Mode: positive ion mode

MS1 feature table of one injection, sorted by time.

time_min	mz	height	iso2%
14.62	101.071	2.1e1	-
14.62	110.020	1.7e1	-
14.62	182.190	8.1e0	-
14.63	594.592	1.3e1	-
14.65	270.101	1.3e1	-
14.65	113.967	1.1e1	-
14.65	102.129	1.0e1	-
14.65	368.637	4.1e0	-
14.66	117.968	9.0e0	-
14.66	494.788	7.1e0	-
14.66	654.342	2.2e1	-
14.66	158.963	1.8e1	-
14.66	110.023	1.3e1	-
14.66	522.512	1.0e1	-
14.67	482.452	1.2e1	-
14.68	636.295	1.0e1	-
14.68	610.639	6.1e0	-
14.68	598.546	5.1e0	-
14.69	142.991	1.8e1	-
14.69	144.987	1.6e1	-
14.69	639.327	1.3e1	-
14.69	172.991	8.3e0	-
14.70	185.993	8.1e0	-
14.71	560.516	8.2e0	-
14.71	466.431	1.0e1	-
14.71	606.572	8.1e0	-
14.71	578.188	4.1e0	-
14.72	241.892	2.5e1	-
14.72	576.552	7.1e0	-
14.72	707.524	3.0e0	-
14.73	311.257	1.6e1	-
14.73	542.217	1.1e1	-
14.73	485.289	9.1e0	-
14.73	494.825	5.1e0	-
14.74	478.454	7.1e0	-
14.74	581.577	5.1e0	-
14.75	539.205	1.8e1	-
14.75	293.895	8.1e0	-
14.75	654.322	8.1e0	-
14.75	313.917	7.7e0	-
